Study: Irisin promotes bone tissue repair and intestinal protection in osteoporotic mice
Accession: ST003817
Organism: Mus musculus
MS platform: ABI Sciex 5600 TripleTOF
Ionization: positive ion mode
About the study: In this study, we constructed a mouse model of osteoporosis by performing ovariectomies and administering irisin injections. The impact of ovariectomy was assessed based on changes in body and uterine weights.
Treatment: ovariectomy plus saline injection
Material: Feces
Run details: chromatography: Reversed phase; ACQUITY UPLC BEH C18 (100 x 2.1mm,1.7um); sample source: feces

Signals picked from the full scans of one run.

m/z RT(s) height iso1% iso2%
345.1331 270 9.3e5 - -
408.3104 270 2.6e6 - -
489.3576 270 1.0e6 - -
540.3352 270 9.6e5 - -
451.3166 271 4.6e6 - -
429.2997 271 4.0e6 27 -
430.3161 271 3.3e6 - -
264.2320 271 2.9e6 - -
371.1061 271 2.4e6 - -
521.1809 271 1.6e6 - -
447.3104 271 1.6e6 - -
613.2172 271 1.5e6 - -
366.1600 271 1.2e6 - -
167.0703 271 1.1e6 - -
387.2730 271 1.1e6 - -
289.1795 271 9.8e5 - -
368.2045 271 9.5e5 - -
346.2223 272 8.3e6 17 -
253.2161 272 6.2e6 18 -
385.3423 272 5.5e6 26 -
345.2422 272 4.9e6 21 -
305.1745 272 4.1e6 16 -
259.0962 272 3.7e6 - -
503.3368 272 3.4e6 31 -
235.2055 272 1.6e6 - -
289.2371 272 1.3e6 - -
179.1430 272 1.3e6 - -
394.2247 272 9.0e5 - -
442.3161 272 8.7e5 - -
271.2267 272 4.1e6 - -
328.2117 272 3.6e6 18 -
471.3463 272 1.9e6 - -
789.5504 272 1.8e6 53 -
439.3178 273 5.6e6 26 -
308.2216 273 4.1e6 17 -
210.1123 273 1.7e6 - -
459.3103 273 1.3e6 - -
373.2348 273 1.3e6 - -
371.2904 273 1.3e6 - -
302.1625 273 1.1e6 - -
424.2519 273 1.1e6 - -
875.6223 273 1.0e6 - -
799.5713 274 9.4e6 48 14
555.3094 274 4.7e6 39 -
399.3255 274 4.4e6 30 -
505.3157 274 3.4e6 36 -
373.2930 274 3.4e6 - -
90.9535 274 2.4e6 - -
836.5544 274 1.5e6 126 -
844.5403 274 1.0e6 - -
421.3058 274 8.4e6 24 -
81.0703 274 7.2e6 - -
279.2317 274 7.2e6 - -
303.1702 274 3.9e6 22 -
193.1222 274 1.7e6 - -
344.1891 274 1.5e6 - -
632.4117 274 1.3e6 - -
411.3249 274 9.9e5 - -
315.2529 275 8.0e6 19 -
471.3102 275 4.4e6 34 -
357.2787 275 4.4e6 28 -
417.3362 275 4.1e6 28 -
265.1797 275 1.6e6 - -
163.0752 275 1.5e6 - -
283.1904 275 1.2e6 - -
398.3263 275 9.6e5 - -
624.2907 275 9.4e5 - -
244.6374 275 8.8e5 - -
489.3206 276 8.0e6 32 -
359.2581 276 7.2e6 32 -
341.2474 276 6.7e6 30 -
413.3049 276 5.5e6 24 -
517.2906 276 2.8e6 35 -
803.5662 276 2.7e6 65 -
415.3210 276 2.2e6 - -
321.2424 276 1.8e6 - -
449.3254 276 1.7e6 - -
289.2524 276 1.7e6 - -
419.3268 276 1.6e6 - -
177.1636 276 1.5e6 - -
412.3052 276 1.3e6 - -
518.3472 276 1.3e6 - -
301.2003 276 1.3e6 - -
310.1757 276 1.0e6 - -
329.2469 276 2.4e6 - -
801.5479 276 1.2e6 - -
491.3374 276 1.1e6 - -
377.2683 276 9.8e5 - -
347.2580 277 2.1e6 - -
411.2899 277 1.5e6 - -
307.1903 277 1.4e6 - -
325.2373 277 1.4e6 - -
446.3110 277 1.3e6 - -
307.2629 277 1.3e6 - -
508.3630 278 2.4e6 - -
363.2166 278 1.3e6 - -
343.2480 278 9.5e5 - -
835.5442 279 1.2e6 - -
342.2631 279 8.8e5 - -
245.1535 279 4.0e6 - -
